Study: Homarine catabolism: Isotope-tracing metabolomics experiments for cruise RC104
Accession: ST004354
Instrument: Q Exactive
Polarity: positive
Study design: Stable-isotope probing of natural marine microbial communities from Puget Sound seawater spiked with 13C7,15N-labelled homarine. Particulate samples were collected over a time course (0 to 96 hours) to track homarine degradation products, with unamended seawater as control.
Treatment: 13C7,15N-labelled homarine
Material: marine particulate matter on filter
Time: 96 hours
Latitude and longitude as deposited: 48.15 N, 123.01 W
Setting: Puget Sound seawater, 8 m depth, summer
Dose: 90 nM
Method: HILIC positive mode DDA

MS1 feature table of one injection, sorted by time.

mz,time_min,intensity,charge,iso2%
147.008,12.64,8.9e3,-,-
119.090,12.64,8.6e3,-,-
343.010,12.67,1.1e4,-,-
489.114,12.67,1.0e4,-,-
292.990,12.67,9.2e3,-,-
238.067,12.69,6.6e4,1,20
190.047,12.69,6.1e4,-,-
236.016,12.69,5.2e4,1,-
161.128,12.69,3.9e4,-,-
195.003,12.69,3.5e4,-,-
862.302,12.69,3.3e4,1,-
293.020,12.69,2.1e4,-,-
116.034,12.69,1.8e4,-,-
205.118,12.69,1.7e4,-,-
381.986,12.69,1.1e4,-,-
359.138,12.69,1.0e4,-,-
321.037,12.69,9.9e3,-,-
328.027,12.71,1.3e4,-,-
223.056,12.71,1.0e4,-,-
136.021,12.71,9.8e3,-,-
123.065,12.71,8.6e3,-,-
684.255,12.73,3.5e4,-,-
251.994,12.73,2.5e4,-,-
294.024,12.73,1.3e4,-,-
215.088,12.73,1.3e4,-,-
128.118,12.73,8.9e3,-,-
399.144,12.75,3.4e4,-,-
608.088,12.75,2.3e4,-,-
275.134,12.75,2.2e4,-,-
177.051,12.75,2.1e4,-,-
224.036,12.75,9.5e3,-,-
202.038,12.75,8.3e3,-,-
197.040,12.78,6.6e4,1,-
120.102,12.78,2.4e4,-,-
123.055,12.78,1.1e4,-,-
232.986,12.78,1.0e4,-,-
306.058,12.78,9.4e3,-,-
106.038,12.78,8.4e3,-,-
308.064,12.80,2.0e4,-,-
139.988,12.80,1.9e4,-,-
